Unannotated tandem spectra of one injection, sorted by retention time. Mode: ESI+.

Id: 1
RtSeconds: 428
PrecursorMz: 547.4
mz: [379.3, 409.2, 427.4, 451.4, 457.4, 469.4, 481.3, 493.4, 499.4, 511.3, 529.4]
intensity: [21, 75, 606, 29, 128, 135, 411, 26, 631, 498, 999]

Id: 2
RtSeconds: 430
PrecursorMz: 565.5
mz: [409.3, 427.3, 445.3, 457.4, 469.4, 475.4, 481.4, 499.3, 511.4, 529.3, 547.4]
intensity: [45, 311, 72, 60, 42, 31, 87, 249, 304, 527, 999]

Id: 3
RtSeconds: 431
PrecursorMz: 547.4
mz: [379.3, 397.3, 409.3, 415.2, 427.3, 439.3, 451.4, 457.2, 469.4, 481.4, 493.4, 499.3, 511.3, 529.3]
intensity: [44, 32, 50, 48, 265, 25, 186, 501, 586, 497, 162, 997, 519, 999]

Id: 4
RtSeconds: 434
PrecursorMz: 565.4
mz: [427.3, 445.4, 457.3, 469.3, 481.4, 493.3, 499.4, 511.4, 529.4, 547.4]
intensity: [44, 110, 125, 85, 80, 24, 220, 99, 242, 999]

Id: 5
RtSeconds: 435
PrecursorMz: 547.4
mz: [397.3, 409.4, 415.4, 421.4, 427.3, 439.2, 451.3, 457.3, 469.4, 481.4, 493.3, 499.3, 511.4, 529.4]
intensity: [47, 42, 72, 34, 67, 27, 259, 905, 588, 577, 173, 999, 417, 933]

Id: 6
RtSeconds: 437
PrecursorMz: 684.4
mz: [269.1, 325.1, 341.1, 342.9, 355.2, 358.9, 429.3]
intensity: [30, 50, 102, 22, 196, 513, 999]

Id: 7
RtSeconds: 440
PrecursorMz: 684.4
mz: [269.1, 285.1, 325.2, 341.1, 355.3, 358.9, 429.2, 445.3]
intensity: [30, 28, 51, 88, 192, 485, 999, 21]

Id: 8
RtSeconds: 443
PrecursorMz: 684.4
mz: [269.1, 325.1, 341.1, 355.2, 358.9, 429.3]
intensity: [34, 49, 99, 187, 510, 999]

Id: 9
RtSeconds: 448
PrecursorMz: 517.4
mz: [397.3, 409.3, 415.3, 427.3, 451.4, 469.3, 481.4, 499.4]
intensity: [39, 21, 25, 125, 35, 165, 359, 999]

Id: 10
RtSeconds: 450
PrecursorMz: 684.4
mz: [269.1, 285.1, 325.1, 341.1, 355.2, 358.9, 429.2, 445.2]
intensity: [32, 24, 57, 108, 227, 496, 999, 23]

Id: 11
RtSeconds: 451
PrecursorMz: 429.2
mz: [341.2, 343.1, 358.4, 359.0]
intensity: [191, 32, 190, 999]

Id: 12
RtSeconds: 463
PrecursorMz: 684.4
mz: [269.1, 285.0, 325.2, 341.2, 342.9, 355.2, 358.9, 429.3]
intensity: [33, 25, 57, 103, 25, 209, 525, 999]

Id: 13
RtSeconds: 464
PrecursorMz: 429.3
mz: [341.2, 343.1, 358.5, 359.1]
intensity: [234, 22, 303, 999]

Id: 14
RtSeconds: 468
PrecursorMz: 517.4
mz: [397.3, 409.3, 427.3, 451.4, 469.4, 481.3, 499.4]
intensity: [44, 48, 170, 250, 659, 334, 999]

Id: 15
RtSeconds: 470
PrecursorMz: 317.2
mz: [156.0, 157.1, 160.9, 183.0, 184.1, 195.1, 223.0, 227.2, 255.0, 261.2, 267.2, 271.2, 289.2, 299.2, 300.2]
intensity: [27, 22, 45, 999, 77, 87, 29, 27, 52, 59, 41, 118, 118, 329, 59]

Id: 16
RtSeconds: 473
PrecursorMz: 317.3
mz: [156.0, 157.0, 161.0, 182.9, 184.0, 195.1, 223.1, 227.1, 255.1, 261.2, 267.2, 271.1, 272.2, 289.2, 299.1, 300.2]
intensity: [23, 22, 52, 999, 77, 93, 30, 29, 37, 83, 36, 121, 29, 116, 353, 62]

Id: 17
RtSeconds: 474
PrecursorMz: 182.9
mz: [70.9, 84.8, 99.0, 110.9, 126.9, 136.9, 151.0, 154.9, 168.0, 183.0]
intensity: [36, 106, 107, 95, 72, 68, 67, 201, 999, 200]

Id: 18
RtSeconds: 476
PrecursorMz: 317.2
mz: [124.9, 156.0, 161.0, 183.0, 184.0, 195.1, 223.1, 227.2, 255.1, 261.2, 267.2, 271.2, 272.1, 289.1, 299.1, 300.1]
intensity: [20, 24, 45, 999, 90, 71, 30, 40, 34, 58, 31, 102, 21, 112, 313, 60]

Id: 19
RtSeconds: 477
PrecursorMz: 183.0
mz: [85.0, 93.0, 98.9, 110.9, 123.1, 127.0, 137.0, 151.0, 154.9, 168.0, 169.1, 183.0]
intensity: [40, 21, 81, 83, 41, 36, 119, 115, 146, 999, 22, 234]

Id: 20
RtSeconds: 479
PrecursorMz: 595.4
mz: [287.1, 301.2, 433.3, 449.3, 463.3]
intensity: [297, 237, 61, 80, 999]

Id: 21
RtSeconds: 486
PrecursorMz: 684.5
mz: [269.1, 325.2, 341.1, 342.9, 355.2, 358.4, 359.0, 429.3]
intensity: [35, 58, 99, 27, 203, 79, 408, 999]

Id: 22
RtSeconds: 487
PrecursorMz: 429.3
mz: [341.2, 343.1, 358.4, 359.0]
intensity: [210, 26, 152, 999]

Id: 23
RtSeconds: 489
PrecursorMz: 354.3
mz: [104.9, 127.0, 231.1, 248.3, 249.1, 301.2, 319.1]
intensity: [23, 46, 404, 22, 122, 381, 999]

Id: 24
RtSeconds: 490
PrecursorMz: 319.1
mz: [126.9, 231.0, 283.3, 301.2]
intensity: [508, 999, 52, 867]

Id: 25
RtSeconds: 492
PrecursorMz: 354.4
mz: [104.9, 126.9, 231.0, 249.1, 285.1, 301.1, 319.1]
intensity: [21, 34, 403, 305, 31, 379, 999]

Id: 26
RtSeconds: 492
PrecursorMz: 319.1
mz: [108.9, 126.9, 231.0, 283.1, 301.2]
intensity: [26, 497, 890, 31, 999]

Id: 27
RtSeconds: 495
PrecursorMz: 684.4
mz: [269.1, 285.1, 325.1, 341.1, 342.9, 355.3, 358.9, 429.2]
intensity: [33, 21, 60, 103, 32, 181, 504, 999]

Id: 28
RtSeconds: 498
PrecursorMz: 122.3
mz: [80.8, 89.9, 101.9, 104.0, 104.9, 110.5, 122.0, 122.7]
intensity: [96, 20, 845, 102, 22, 999, 85, 46]

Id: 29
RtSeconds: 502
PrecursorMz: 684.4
mz: [269.1, 285.2, 325.2, 341.1, 343.1, 355.2, 358.9, 429.2, 445.3]
intensity: [26, 29, 60, 83, 20, 198, 473, 999, 25]

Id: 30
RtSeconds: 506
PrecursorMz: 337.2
mz: [267.2, 271.2, 281.2, 283.1, 291.3, 295.2, 308.2, 309.2, 319.2, 322.3, 337.3]
intensity: [122, 25, 62, 999, 31, 560, 96, 311, 665, 163, 24]

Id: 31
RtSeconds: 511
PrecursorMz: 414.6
mz: [204.1, 209.2, 250.3, 251.2, 268.4, 315.3, 345.3, 346.4, 355.4, 356.4]
intensity: [41, 61, 83, 96, 78, 112, 999, 35, 660, 22]

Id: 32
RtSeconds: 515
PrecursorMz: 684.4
mz: [269.0, 285.1, 325.1, 341.2, 342.9, 355.2, 358.9, 429.2, 445.3]
intensity: [26, 21, 44, 107, 23, 216, 517, 999, 21]

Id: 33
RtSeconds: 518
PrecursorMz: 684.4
mz: [269.0, 285.1, 325.1, 341.2, 343.0, 355.3, 358.4, 359.0, 429.3, 445.3]
intensity: [34, 27, 57, 97, 28, 211, 72, 437, 999, 21]

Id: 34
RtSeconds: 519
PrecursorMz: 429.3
mz: [341.2, 358.3, 358.9]
intensity: [177, 126, 999]

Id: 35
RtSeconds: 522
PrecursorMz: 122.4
mz: [80.9, 101.9, 104.0, 104.9, 110.1, 110.8, 122.1]
intensity: [70, 999, 47, 20, 252, 929, 71]

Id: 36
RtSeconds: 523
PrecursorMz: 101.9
mz: [81.4, 90.3, 99.2, 101.9]
intensity: [36, 999, 506, 49]

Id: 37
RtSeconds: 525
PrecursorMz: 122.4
mz: [80.8, 101.8, 103.9, 105.0, 109.9, 110.6, 119.0, 122.0]
intensity: [84, 999, 44, 30, 171, 923, 24, 78]

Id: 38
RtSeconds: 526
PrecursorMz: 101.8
mz: [81.4, 90.3, 99.1]
intensity: [34, 999, 574]

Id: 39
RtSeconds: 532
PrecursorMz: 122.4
mz: [80.8, 101.9, 104.0, 104.9, 110.0, 110.7, 122.1]
intensity: [76, 999, 32, 21, 191, 881, 91]

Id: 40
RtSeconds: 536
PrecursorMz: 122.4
mz: [80.8, 101.9, 104.0, 110.1, 110.8, 122.1]
intensity: [72, 999, 34, 345, 849, 94]

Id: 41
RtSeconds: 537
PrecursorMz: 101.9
mz: [90.4, 99.2, 101.9]
intensity: [999, 499, 25]

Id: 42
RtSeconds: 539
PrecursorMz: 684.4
mz: [269.1, 285.1, 325.2, 341.1, 343.0, 355.2, 358.8, 429.3]
intensity: [35, 22, 50, 90, 20, 221, 491, 999]

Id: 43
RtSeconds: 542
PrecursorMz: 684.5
mz: [269.1, 285.0, 325.2, 341.1, 355.2, 358.3, 358.9, 429.2]
intensity: [32, 23, 50, 92, 207, 46, 445, 999]

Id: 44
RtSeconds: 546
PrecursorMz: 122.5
mz: [80.8, 101.9, 104.0, 110.0, 110.8, 122.2]
intensity: [52, 999, 27, 236, 980, 73]

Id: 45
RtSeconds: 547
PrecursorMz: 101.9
mz: [81.4, 90.3, 99.2]
intensity: [21, 999, 447]

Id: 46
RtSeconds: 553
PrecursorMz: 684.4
mz: [269.1, 285.2, 325.2, 341.1, 343.0, 355.3, 358.4, 359.0, 429.2, 445.3]
intensity: [39, 27, 49, 94, 26, 211, 85, 401, 999, 28]

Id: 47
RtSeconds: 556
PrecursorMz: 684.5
mz: [269.1, 285.1, 325.1, 341.2, 342.9, 355.2, 358.9, 429.2, 445.2]
intensity: [32, 31, 58, 112, 27, 189, 485, 999, 20]

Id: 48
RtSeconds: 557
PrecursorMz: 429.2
mz: [341.2, 343.1, 358.3, 358.9]
intensity: [196, 30, 126, 999]

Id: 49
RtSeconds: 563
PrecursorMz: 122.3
mz: [78.9, 80.7, 89.9, 93.9, 101.9, 104.0, 104.9, 110.1, 110.8, 119.5, 122.0]
intensity: [26, 247, 28, 26, 999, 113, 71, 285, 945, 22, 224]

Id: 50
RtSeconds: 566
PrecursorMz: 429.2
mz: [341.2, 358.3, 358.9]
intensity: [177, 119, 999]

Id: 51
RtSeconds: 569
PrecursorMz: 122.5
mz: [80.8, 101.9, 104.0, 109.9, 110.7, 119.5, 122.1]
intensity: [40, 970, 29, 119, 999, 23, 58]

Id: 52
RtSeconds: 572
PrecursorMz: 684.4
mz: [269.1, 325.1, 341.1, 342.9, 355.3, 358.4, 359.1, 429.2, 445.3]
intensity: [25, 48, 97, 23, 216, 109, 359, 999, 21]

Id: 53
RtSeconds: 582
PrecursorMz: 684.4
mz: [269.1, 325.1, 341.2, 355.2, 358.9, 429.2]
intensity: [21, 54, 104, 210, 486, 999]

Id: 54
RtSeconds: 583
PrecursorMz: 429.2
mz: [341.2, 343.1, 358.3, 359.0]
intensity: [191, 26, 132, 999]

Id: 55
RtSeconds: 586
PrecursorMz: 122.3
mz: [80.8, 101.8, 103.9, 104.9, 109.9, 110.6, 122.1]
intensity: [108, 993, 61, 23, 116, 999, 121]

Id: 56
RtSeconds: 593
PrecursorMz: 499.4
mz: [337.3, 349.2, 350.3, 379.3, 380.4, 403.3, 433.3, 445.4, 463.4, 464.4, 481.3, 482.5]
intensity: [21, 196, 27, 560, 47, 147, 27, 95, 255, 41, 999, 32]

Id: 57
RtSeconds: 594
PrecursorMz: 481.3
mz: [337.2, 349.3, 361.3, 403.3, 404.3, 433.4, 445.3, 463.5]
intensity: [25, 538, 32, 999, 20, 194, 190, 908]

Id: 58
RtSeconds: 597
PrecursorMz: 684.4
mz: [269.1, 285.1, 325.2, 341.1, 343.0, 355.2, 358.9, 429.2, 445.3]
intensity: [34, 31, 53, 108, 26, 213, 491, 999, 25]

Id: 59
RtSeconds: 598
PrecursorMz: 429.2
mz: [341.2, 343.2, 358.3, 358.9]
intensity: [176, 35, 116, 999]

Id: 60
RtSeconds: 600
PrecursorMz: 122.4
mz: [80.8, 101.9, 103.9, 109.2, 110.1, 110.7, 122.2]
intensity: [40, 993, 31, 28, 177, 999, 72]

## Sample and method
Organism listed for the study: Cudrania tricuspidata
Project: Cudrania Other Instrument
